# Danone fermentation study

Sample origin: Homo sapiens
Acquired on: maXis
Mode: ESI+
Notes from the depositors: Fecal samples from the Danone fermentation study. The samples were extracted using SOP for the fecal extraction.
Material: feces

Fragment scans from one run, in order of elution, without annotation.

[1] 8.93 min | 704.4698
peak_mz | Relative
157.119 | 3
226.949 | 17
227.037 | 2
233.171 | 3
353.374 | 3
362.924 | 4
365.132 | 3
430.919 | 10
457.292 | 2
498.909 | 3
540.748 | 2
566.894 | 4
616.947 | 3
624.930 | 3
682.972 | 3
701.998 | 9
702.502 | 6
704.470 | 100

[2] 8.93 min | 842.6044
peak_mz | Relative
117.092 | 11
175.133 | 18
184.890 | 11
226.952 | 33
389.258 | 22
447.298 | 20
498.912 | 11
505.341 | 22
563.385 | 12
564.370 | 12
679.465 | 13
680.465 | 10
737.526 | 16
795.572 | 16
839.577 | 14
840.902 | 27
841.085 | 16
842.604 | 100

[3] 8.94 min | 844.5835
peak_mz | Relative
117.092 | 1
175.136 | 1
233.172 | 1
244.161 | 1
302.208 | 1
505.336 | 1
621.411 | 1
795.539 | 1
840.907 | 1
841.099 | 1
841.230 | 1
841.576 | 1
842.109 | 4
842.605 | 4
844.583 | 100

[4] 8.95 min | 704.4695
peak_mz | Relative
158.961 | 3
206.142 | 3
226.952 | 19
241.235 | 2
362.921 | 4
365.119 | 3
369.044 | 3
422.896 | 2
430.912 | 9
498.930 | 3
511.595 | 3
669.434 | 3
669.927 | 3
682.464 | 4
701.964 | 4
702.007 | 4
702.482 | 8
704.469 | 100

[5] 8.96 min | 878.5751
peak_mz | Relative
90.977 | 6
158.960 | 10
226.952 | 15
337.107 | 5
378.927 | 6
540.951 | 5
729.499 | 5
740.918 | 7
792.500 | 5
843.568 | 8
844.511 | 11
844.583 | 72
844.917 | 7
845.082 | 100
845.585 | 42
846.091 | 33
847.074 | 6
874.604 | 6

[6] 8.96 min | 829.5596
peak_mz | Relative
101.097 | 21
115.073 | 18
117.088 | 17
118.091 | 15
158.968 | 12
184.886 | 14
226.954 | 38
244.165 | 20
389.253 | 20
430.906 | 14
447.294 | 24
505.338 | 21
563.360 | 26
679.450 | 16
738.505 | 12
806.561 | 18
827.574 | 20
829.558 | 100

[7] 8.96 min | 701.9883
peak_mz | Relative
157.118 | 17
158.964 | 37
184.890 | 19
226.950 | 72
264.178 | 15
362.923 | 13
430.912 | 23
527.363 | 12
546.390 | 13
652.458 | 16
681.461 | 24
698.450 | 100
698.593 | 14
698.954 | 61
699.462 | 40
699.971 | 39
700.465 | 20
701.987 | 41

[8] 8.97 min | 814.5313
peak_mz | Relative
87.043 | 6
128.955 | 2
135.985 | 2
158.958 | 2
184.888 | 2
216.920 | 3
226.947 | 3
346.789 | 2
420.822 | 2
560.876 | 3
678.592 | 3
762.516 | 3
763.499 | 3
785.523 | 2
791.534 | 4
812.056 | 6
812.547 | 8
814.534 | 100

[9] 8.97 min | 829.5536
peak_mz | Relative
81.031 | 30
90.976 | 22
117.090 | 16
158.964 | 25
186.124 | 35
226.950 | 41
244.171 | 16
311.117 | 12
338.111 | 13
352.803 | 12
387.250 | 15
505.351 | 12
621.435 | 14
624.851 | 17
679.462 | 13
826.063 | 19
826.579 | 21
829.555 | 100

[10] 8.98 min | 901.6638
peak_mz | Relative
90.974 | 19
158.962 | 12
226.952 | 34
306.826 | 7
322.878 | 6
362.921 | 8
430.910 | 8
516.030 | 7
587.550 | 100
588.548 | 51
589.556 | 9
634.871 | 7
814.525 | 9
815.043 | 11
898.635 | 7
899.576 | 9
899.630 | 13
899.941 | 7

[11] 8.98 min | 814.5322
peak_mz | Relative
87.043 | 6
145.084 | 1
200.120 | 1
203.128 | 2
226.949 | 4
359.205 | 1
447.913 | 2
733.980 | 2
763.009 | 2
785.518 | 3
791.532 | 8
792.024 | 5
792.540 | 2
793.083 | 2
811.595 | 2
812.056 | 9
812.562 | 10
814.536 | 100

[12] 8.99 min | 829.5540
peak_mz | Relative
99.079 | 13
101.097 | 16
157.103 | 14
158.964 | 9
226.948 | 13
233.177 | 8
273.188 | 8
285.807 | 8
352.797 | 7
362.923 | 9
480.330 | 7
524.825 | 8
679.453 | 9
737.508 | 8
807.044 | 12
827.083 | 16
827.570 | 9
829.556 | 100

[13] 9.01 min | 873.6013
peak_mz | Relative
90.981 | 5
158.963 | 7
226.952 | 28
242.843 | 5
245.139 | 5
362.930 | 8
421.788 | 6
593.312 | 5
634.872 | 7
843.538 | 6
844.486 | 6
844.582 | 27
845.078 | 7
845.580 | 8
850.906 | 6
870.094 | 7
871.629 | 10
873.607 | 100

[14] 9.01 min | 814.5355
peak_mz | Relative
81.033 | 1
87.043 | 3
150.130 | 1
226.950 | 1
229.144 | 1
242.113 | 1
258.161 | 1
762.514 | 1
763.014 | 1
763.522 | 1
791.541 | 3
792.030 | 3
792.534 | 3
793.029 | 1
812.063 | 8
812.475 | 1
812.556 | 10
814.536 | 100

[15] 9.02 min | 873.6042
peak_mz | Relative
117.091 | 5
158.965 | 4
200.951 | 4
226.951 | 20
227.954 | 4
291.205 | 3
331.205 | 4
430.912 | 7
559.526 | 5
786.010 | 5
844.582 | 7
845.090 | 15
845.579 | 4
870.104 | 5
871.129 | 7
871.261 | 3
871.620 | 5
873.604 | 100

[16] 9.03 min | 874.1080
peak_mz | Relative
90.981 | 4
158.965 | 6
184.888 | 3
216.918 | 3
226.950 | 11
362.924 | 6
559.525 | 4
566.887 | 4
795.552 | 3
843.558 | 5
844.055 | 3
844.585 | 8
845.087 | 6
845.578 | 3
871.118 | 7
871.621 | 5
872.587 | 15
874.107 | 100

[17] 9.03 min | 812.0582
peak_mz | Relative
87.043 | 35
226.949 | 11
229.150 | 9
287.184 | 8
337.098 | 8
393.236 | 9
473.269 | 8
754.170 | 9
762.523 | 8
763.036 | 20
765.484 | 8
768.553 | 13
791.535 | 76
792.037 | 58
792.534 | 26
809.545 | 11
810.542 | 8
812.057 | 100

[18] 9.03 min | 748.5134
peak_mz | Relative
87.044 | 6
175.140 | 3
185.888 | 3
208.881 | 3
215.155 | 3
216.922 | 4
226.948 | 6
253.764 | 3
349.210 | 3
354.231 | 4
744.502 | 3
744.829 | 4
745.168 | 9
745.212 | 4
745.500 | 7
745.854 | 6
746.043 | 7
748.517 | 100

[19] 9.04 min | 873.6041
peak_mz | Relative
90.977 | 2
117.090 | 2
158.965 | 2
175.130 | 1
226.949 | 7
233.177 | 2
273.182 | 1
430.915 | 2
559.518 | 2
566.888 | 2
844.070 | 2
844.583 | 4
863.152 | 1
870.637 | 2
871.052 | 1
871.124 | 10
871.625 | 5
873.606 | 100

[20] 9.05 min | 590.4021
peak_mz | Relative
587.550 | 100
588.555 | 48
590.401 | 23

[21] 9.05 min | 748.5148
peak_mz | Relative
157.134 | 3
184.888 | 3
226.955 | 4
284.807 | 3
320.859 | 3
430.922 | 3
437.195 | 3
678.594 | 3
727.622 | 2
744.490 | 3
744.845 | 3
745.182 | 8
745.534 | 3
745.587 | 3
746.042 | 5
746.531 | 3
746.554 | 4
748.513 | 100

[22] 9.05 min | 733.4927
peak_mz | Relative
157.123 | 9
158.959 | 9
184.888 | 10
226.951 | 49
252.869 | 8
254.909 | 9
346.797 | 10
362.926 | 16
365.131 | 8
377.087 | 7
430.907 | 14
446.739 | 8
640.305 | 7
729.511 | 11
730.880 | 7
731.487 | 9
731.552 | 10
733.491 | 100

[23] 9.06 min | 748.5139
peak_mz | Relative
158.129 | 2
184.896 | 3
226.952 | 4
233.153 | 2
320.860 | 4
337.110 | 2
420.888 | 3
699.476 | 2
732.311 | 2
744.505 | 2
744.844 | 5
745.184 | 3
745.360 | 4
745.518 | 3
745.850 | 2
746.027 | 8
746.547 | 2
748.517 | 100

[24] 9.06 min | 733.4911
peak_mz | Relative
158.960 | 8
177.116 | 7
216.913 | 4
226.952 | 30
326.875 | 6
351.231 | 6
362.925 | 17
430.283 | 5
430.911 | 20
487.314 | 5
566.891 | 4
689.434 | 8
704.424 | 5
710.487 | 14
710.989 | 5
731.019 | 13
731.513 | 8
733.494 | 100

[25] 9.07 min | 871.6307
peak_mz | Relative
90.976 | 17
158.968 | 32
175.131 | 19
215.145 | 33
226.951 | 100
313.194 | 17
329.198 | 18
331.212 | 17
362.934 | 37
430.914 | 28
447.282 | 21
505.345 | 17
559.514 | 22
566.889 | 24
845.091 | 23
869.580 | 19
870.125 | 18
871.631 | 30

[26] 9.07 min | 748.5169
peak_mz | Relative
107.968 | 2
158.968 | 4
218.929 | 2
226.952 | 2
270.976 | 2
320.868 | 2
343.117 | 2
410.021 | 2
431.922 | 3
672.680 | 2
737.516 | 3
741.334 | 2
744.844 | 4
745.174 | 5
745.860 | 3
746.029 | 5
746.552 | 3
748.516 | 100

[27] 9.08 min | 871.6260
peak_mz | Relative
117.091 | 32
175.038 | 15
175.134 | 19
226.951 | 100
233.171 | 16
255.155 | 17
362.926 | 25
389.247 | 24
430.913 | 14
563.380 | 19
680.475 | 17
737.502 | 15
852.578 | 14
863.119 | 18
868.625 | 16
869.563 | 23
869.629 | 18
871.626 | 82

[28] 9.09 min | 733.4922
peak_mz | Relative
157.122 | 3
158.964 | 5
184.889 | 4
215.163 | 3
226.949 | 16
362.927 | 5
371.246 | 3
430.923 | 3
566.868 | 3
677.446 | 3
689.460 | 3
689.977 | 3
711.004 | 3
729.500 | 3
730.530 | 3
731.005 | 7
731.524 | 10
733.491 | 100

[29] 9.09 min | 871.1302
peak_mz | Relative
117.091 | 22
158.963 | 16
175.135 | 16
226.953 | 60
244.173 | 21
346.793 | 16
389.252 | 22
430.909 | 17
447.294 | 13
498.909 | 13
505.334 | 15
621.414 | 11
679.462 | 18
737.497 | 20
785.508 | 14
795.546 | 20
866.591 | 16
871.131 | 100

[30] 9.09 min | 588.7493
peak_mz | Relative
99.079 | 76
117.090 | 100
175.135 | 78
184.881 | 52
197.114 | 66
216.926 | 57
226.947 | 72
252.878 | 54
271.154 | 57
305.870 | 96
352.807 | 52
371.237 | 72
389.246 | 66
447.291 | 61
570.654 | 53

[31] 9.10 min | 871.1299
peak_mz | Relative
81.030 | 14
117.090 | 23
158.956 | 13
213.106 | 13
215.151 | 12
226.950 | 51
294.942 | 13
362.930 | 21
430.918 | 12
448.292 | 11
505.327 | 12
563.373 | 23
566.894 | 18
621.414 | 16
679.473 | 12
795.537 | 11
849.570 | 13
871.123 | 100

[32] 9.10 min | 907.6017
peak_mz | Relative
87.042 | 5
216.924 | 8
226.955 | 19
284.810 | 4
362.926 | 5
430.913 | 5
589.578 | 5
821.525 | 5
872.584 | 5
873.093 | 8
873.607 | 100
874.104 | 76
874.618 | 25
875.108 | 14
875.600 | 8
892.918 | 5
903.569 | 5
907.612 | 8

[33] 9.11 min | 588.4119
peak_mz | Relative
80.949 | 48
81.030 | 44
158.965 | 50
184.889 | 100
186.129 | 57
226.953 | 68
247.831 | 88
273.186 | 60
352.801 | 47
352.894 | 91
387.398 | 42
524.926 | 50
562.401 | 41
563.514 | 59

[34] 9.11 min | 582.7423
peak_mz | Relative
81.031 | 100
117.091 | 83
175.955 | 45
184.892 | 41
226.953 | 79
228.814 | 33
244.169 | 68
331.223 | 55
342.732 | 38
379.910 | 31
389.252 | 43
438.304 | 52
467.305 | 31
505.327 | 50
559.362 | 31
565.738 | 33
580.041 | 60
580.381 | 46

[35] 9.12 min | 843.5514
peak_mz | Relative
87.044 | 5
226.952 | 7
537.900 | 3
540.893 | 4
791.534 | 5
792.033 | 4
814.527 | 4
815.038 | 6
820.545 | 7
821.066 | 10
821.559 | 3
840.899 | 7
841.084 | 14
841.150 | 6
841.219 | 12
841.582 | 24
841.901 | 9
843.557 | 100

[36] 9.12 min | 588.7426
peak_mz | Relative
117.091 | 36
175.131 | 29
184.885 | 100
215.139 | 52
216.926 | 27
226.953 | 27
233.169 | 27
247.822 | 31
267.177 | 45
305.866 | 44
320.863 | 44
352.807 | 34
447.297 | 32
534.530 | 27
575.390 | 37

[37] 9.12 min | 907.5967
peak_mz | Relative
158.961 | 8
184.887 | 4
218.920 | 7
226.950 | 27
308.916 | 4
336.920 | 6
430.905 | 6
430.940 | 5
498.901 | 5
600.850 | 4
863.567 | 5
873.600 | 100
873.967 | 5
874.101 | 90
874.601 | 49
875.101 | 20
875.604 | 13
907.603 | 6

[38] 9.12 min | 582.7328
peak_mz | Relative
81.029 | 100
99.078 | 72
117.092 | 68
158.963 | 64
175.040 | 42
175.128 | 43
186.125 | 64
206.141 | 53
227.808 | 46
302.208 | 48
320.863 | 47
380.249 | 62
389.249 | 70
409.253 | 79
496.330 | 43
525.850 | 75
579.444 | 74
580.043 | 53

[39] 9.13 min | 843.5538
peak_mz | Relative
87.045 | 4
139.073 | 2
226.948 | 2
362.925 | 2
764.858 | 2
791.515 | 2
814.526 | 3
820.548 | 6
821.060 | 5
821.555 | 5
839.571 | 2
840.565 | 2
840.905 | 5
841.074 | 6
841.221 | 7
841.574 | 18
841.898 | 6
843.555 | 100

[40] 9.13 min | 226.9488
peak_mz | Relative
83.088 | 5
90.976 | 100
92.980 | 3
158.964 | 31
161.080 | 4
184.981 | 3

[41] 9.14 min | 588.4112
peak_mz | Relative
81.030 | 86
117.090 | 47
157.102 | 57
184.888 | 100
215.126 | 28
226.949 | 46
244.170 | 32
247.832 | 47
267.183 | 33
271.154 | 42
286.858 | 29
302.216 | 36
331.203 | 27
388.249 | 33
389.248 | 39
447.293 | 62
553.331 | 24
563.377 | 51

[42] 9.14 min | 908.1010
peak_mz | Relative
90.977 | 11
158.964 | 9
226.953 | 22
345.972 | 4
634.876 | 5
702.866 | 5
788.079 | 5
872.587 | 8
873.086 | 14
873.604 | 100
874.032 | 10
874.102 | 89
874.608 | 67
875.110 | 25
875.600 | 6
876.098 | 5
885.628 | 5
904.599 | 5

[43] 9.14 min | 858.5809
peak_mz | Relative
99.077 | 18
117.088 | 13
176.984 | 11
215.157 | 17
216.923 | 9
226.949 | 34
291.220 | 9
302.223 | 10
331.217 | 9
505.337 | 9
563.373 | 11
835.569 | 12
836.092 | 13
854.569 | 10
855.651 | 12
856.603 | 14
856.654 | 12
858.579 | 100

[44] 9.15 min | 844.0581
peak_mz | Relative
87.044 | 3
203.131 | 1
226.945 | 2
792.039 | 2
814.546 | 2
815.029 | 2
820.550 | 5
821.052 | 5
821.561 | 3
840.887 | 3
841.071 | 8
841.163 | 1
841.236 | 2
841.590 | 12
841.919 | 3
842.078 | 6
842.254 | 4
844.059 | 100

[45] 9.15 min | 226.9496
peak_mz | Relative
90.976 | 100
109.100 | 5
144.106 | 6
158.965 | 65
167.141 | 3
184.207 | 15

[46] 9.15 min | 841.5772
peak_mz | Relative
87.043 | 38
200.950 | 17
226.947 | 43
319.207 | 10
336.930 | 14
356.246 | 12
362.933 | 19
371.238 | 13
430.906 | 14
566.882 | 16
791.523 | 23
792.032 | 19
792.527 | 15
820.560 | 100
821.056 | 63
821.570 | 30
822.051 | 18
841.578 | 82

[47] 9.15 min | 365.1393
peak_mz | Relative
90.976 | 83
158.827 | 7
158.962 | 100
184.887 | 8
191.150 | 14
226.912 | 17
226.951 | 92
252.875 | 11
327.189 | 14
331.336 | 16
362.246 | 8
363.178 | 8
363.244 | 59
363.279 | 11

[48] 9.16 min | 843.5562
peak_mz | Relative
87.045 | 3
203.127 | 1
226.950 | 2
763.510 | 1
791.528 | 1
792.031 | 2
798.058 | 1
820.553 | 6
821.057 | 4
821.559 | 3
822.067 | 1
840.595 | 1
840.909 | 1
841.079 | 10
841.220 | 2
841.580 | 11
841.927 | 3
843.557 | 100

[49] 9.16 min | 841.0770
peak_mz | Relative
87.044 | 62
158.964 | 17
203.124 | 17
226.951 | 43
362.922 | 23
430.914 | 23
720.507 | 19
791.533 | 31
792.038 | 31
792.526 | 18
820.554 | 100
821.053 | 82
821.561 | 94
837.068 | 29
837.557 | 28
839.254 | 17
839.575 | 23
841.085 | 93

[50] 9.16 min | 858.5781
peak_mz | Relative
90.976 | 8
101.096 | 9
117.090 | 15
158.967 | 7
215.137 | 8
226.949 | 18
244.163 | 7
302.206 | 9
563.382 | 7
590.230 | 10
835.585 | 8
836.072 | 8
841.568 | 6
855.643 | 14
856.598 | 10
856.654 | 12
857.077 | 7
858.578 | 100

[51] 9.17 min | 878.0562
peak_mz | Relative
843.557 | 7
844.061 | 8
844.559 | 3
873.604 | 39
874.105 | 100
874.607 | 77
875.109 | 32
875.609 | 10

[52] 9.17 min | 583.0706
peak_mz | Relative
81.033 | 71
117.091 | 41
184.899 | 40
186.125 | 53
215.147 | 53
226.948 | 69
233.178 | 55
243.942 | 70
244.170 | 79
252.877 | 41
389.254 | 38
447.895 | 51
528.240 | 39
580.042 | 79
580.395 | 100
580.652 | 43
580.690 | 61
581.276 | 56

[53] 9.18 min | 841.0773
peak_mz | Relative
87.043 | 31
158.963 | 11
184.888 | 8
200.951 | 10
215.156 | 8
226.951 | 44
229.141 | 9
702.871 | 8
791.538 | 17
792.040 | 10
797.541 | 8
820.557 | 66
821.057 | 64
821.556 | 44
836.454 | 9
837.560 | 12
839.099 | 8
841.080 | 100

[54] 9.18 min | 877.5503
peak_mz | Relative
843.555 | 8
844.059 | 6
873.604 | 89
874.107 | 100
874.607 | 69
875.106 | 19
875.613 | 8

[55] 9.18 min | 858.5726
peak_mz | Relative
117.092 | 14
158.967 | 12
184.886 | 11
215.136 | 10
226.948 | 34
243.936 | 11
252.877 | 15
293.195 | 10
331.227 | 11
352.897 | 14
389.269 | 10
556.858 | 14
563.366 | 12
836.094 | 10
845.057 | 13
855.635 | 19
856.596 | 19
858.575 | 100

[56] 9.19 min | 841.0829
peak_mz | Relative
81.031 | 10
87.043 | 32
226.953 | 53
258.166 | 13
498.919 | 10
505.342 | 11
768.542 | 12
791.537 | 18
792.026 | 24
820.560 | 100
821.057 | 72
821.551 | 18
822.057 | 25
836.884 | 15
837.077 | 17
838.857 | 10
839.582 | 12
841.085 | 86

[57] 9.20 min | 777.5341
peak_mz | Relative
158.963 | 7
184.888 | 14
200.128 | 5
200.952 | 6
226.951 | 12
336.929 | 9
337.096 | 8
362.924 | 8
424.744 | 6
502.939 | 5
573.752 | 5
641.755 | 5
724.820 | 5
740.842 | 5
756.302 | 7
762.974 | 5
775.566 | 8
777.537 | 100

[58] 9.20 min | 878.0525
peak_mz | Relative
226.952 | 3
843.552 | 14
844.064 | 9
844.562 | 5
873.606 | 28
874.106 | 100
874.605 | 73
875.111 | 31
875.611 | 8
876.114 | 4

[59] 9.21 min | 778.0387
peak_mz | Relative
158.963 | 6
184.887 | 3
185.176 | 3
215.144 | 5
226.953 | 19
243.936 | 3
293.216 | 3
317.918 | 3
322.235 | 3
352.801 | 4
606.907 | 4
766.191 | 4
766.240 | 4
774.535 | 5
775.057 | 5
775.512 | 3
775.563 | 11
778.042 | 100

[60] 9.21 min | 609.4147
peak_mz | Relative
184.890 | 7
190.126 | 7
215.144 | 7
226.952 | 7
228.814 | 7
266.971 | 7
276.981 | 6
306.206 | 6
336.929 | 17
371.265 | 8
371.738 | 14
472.916 | 7
578.296 | 10
590.075 | 17
590.390 | 13
590.413 | 14
606.422 | 7
609.415 | 100
